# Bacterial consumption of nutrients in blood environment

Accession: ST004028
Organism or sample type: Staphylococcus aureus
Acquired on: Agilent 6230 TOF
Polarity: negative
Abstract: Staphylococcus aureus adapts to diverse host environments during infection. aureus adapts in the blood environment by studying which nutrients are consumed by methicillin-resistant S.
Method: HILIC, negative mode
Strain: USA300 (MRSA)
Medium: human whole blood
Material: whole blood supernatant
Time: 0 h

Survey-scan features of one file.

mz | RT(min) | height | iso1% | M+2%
508.871 | 12.07 | 6.6e3 | - | -
190.929 | 12.09 | 2.4e4 | - | -
256.941 | 12.09 | 2.0e4 | - | -
330.921 | 12.09 | 8.3e3 | - | -
456.864 | 12.09 | 6.6e3 | - | -
206.959 | 12.11 | 2.4e4 | - | -
424.899 | 12.11 | 8.8e3 | - | -
158.846 | 12.11 | 8.1e3 | - | -
298.936 | 12.11 | 7.5e3 | - | -
238.858 | 12.11 | 7.3e3 | - | -
164.835 | 12.12 | 3.0e4 | - | -
160.975 | 12.12 | 2.4e4 | - | -
126.880 | 12.12 | 2.3e4 | - | -
128.877 | 12.12 | 1.6e4 | - | -
169.873 | 12.12 | 1.6e4 | - | -
179.899 | 12.12 | 1.2e4 | - | -
187.861 | 12.12 | 8.6e3 | - | -
197.883 | 12.12 | 8.5e3 | - | -
340.943 | 12.12 | 7.7e3 | - | -
272.957 | 12.14 | 3.5e4 | - | -
273.959 | 12.14 | 1.2e4 | - | -
320.885 | 12.16 | 1.0e4 | - | -
191.943 | 12.16 | 7.6e3 | - | -
554.861 | 12.17 | 8.0e3 | - | -
648.798 | 12.17 | 6.6e3 | - | -
586.821 | 12.17 | 6.5e3 | - | -
616.837 | 12.19 | 1.3e4 | - | -
175.827 | 12.19 | 7.0e3 | - | -
289.938 | 12.21 | 2.0e4 | - | -
408.873 | 12.21 | 1.3e4 | - | -
532.871 | 12.21 | 8.5e3 | - | -
176.826 | 12.22 | 3.7e4 | - | -
190.888 | 12.22 | 1.8e4 | - | -
402.913 | 12.22 | 1.6e4 | 44 | 39
522.851 | 12.22 | 1.2e4 | - | -
460.879 | 12.22 | 9.5e3 | - | -
636.820 | 12.22 | 6.3e3 | - | -
486.879 | 12.24 | 1.8e4 | 29 | -
262.933 | 12.24 | 1.3e4 | - | -
198.924 | 12.24 | 6.6e3 | - | -
658.818 | 12.24 | 6.4e3 | - | -
638.827 | 12.24 | 6.3e3 | - | -
362.935 | 12.24 | 6.2e3 | - | -
178.969 | 12.26 | 2.8e4 | - | -
356.922 | 12.26 | 2.3e4 | - | -
197.855 | 12.26 | 7.6e3 | - | -
470.900 | 12.26 | 6.9e3 | 47 | -
506.865 | 12.26 | 6.8e3 | - | -
195.855 | 12.26 | 6.3e3 | - | -
418.893 | 12.27 | 4.0e4 | 24 | -
278.909 | 12.27 | 1.1e4 | - | -
590.835 | 12.27 | 1.0e4 | - | -
216.949 | 12.27 | 8.1e3 | - | -
720.791 | 12.27 | 7.2e3 | - | -
392.893 | 12.29 | 1.4e4 | - | -
792.846 | 12.29 | 6.3e3 | - | -
173.830 | 12.31 | 2.2e4 | - | -
762.773 | 12.31 | 7.0e3 | 43 | -
622.805 | 12.31 | 6.2e3 | - | -
171.834 | 12.32 | 2.4e4 | - | -
284.931 | 12.32 | 2.3e4 | - | -
175.960 | 12.32 | 2.0e4 | - | -
258.936 | 12.32 | 1.9e4 | - | -
132.949 | 12.32 | 1.5e4 | - | -
438.867 | 12.32 | 6.6e3 | - | -
502.857 | 12.34 | 2.6e4 | - | -
132.920 | 12.34 | 1.5e4 | - | -
294.884 | 12.34 | 1.1e4 | - | -
388.878 | 12.34 | 9.0e3 | - | -
550.848 | 12.34 | 6.3e3 | - | -
476.859 | 12.36 | 1.1e4 | - | -
208.966 | 12.36 | 9.6e3 | - | -
518.838 | 12.36 | 8.2e3 | - | -
197.851 | 12.36 | 7.2e3 | - | -
144.920 | 12.37 | 2.4e4 | - | -
538.832 | 12.37 | 1.5e4 | - | -
632.815 | 12.39 | 1.5e4 | 25 | -
111.863 | 12.39 | 7.0e3 | - | -
250.846 | 12.41 | 1.8e4 | - | -
186.855 | 12.41 | 1.3e4 | - | -
216.953 | 12.41 | 9.1e3 | - | -
302.878 | 12.41 | 6.8e3 | - | -
194.893 | 12.41 | 6.7e3 | - | -
372.900 | 12.42 | 3.8e4 | - | -
140.866 | 12.42 | 2.9e4 | - | -
192.889 | 12.42 | 2.5e4 | - | -
144.914 | 12.42 | 2.2e4 | - | -
564.829 | 12.42 | 2.1e4 | - | -
246.851 | 12.42 | 2.0e4 | - | -
146.901 | 12.42 | 1.5e4 | - | -
198.922 | 12.42 | 1.2e4 | - | -
574.333 | 12.42 | 1.0e4 | 42 | -
694.788 | 12.42 | 1.0e4 | - | -
668.792 | 12.42 | 8.6e3 | - | -
148.898 | 12.42 | 8.4e3 | - | -
652.808 | 12.42 | 8.2e3 | - | -
326.755 | 12.42 | 7.8e3 | - | -
328.880 | 12.42 | 7.4e3 | - | -
252.844 | 12.42 | 6.6e3 | - | -
736.775 | 12.42 | 6.6e3 | - | -
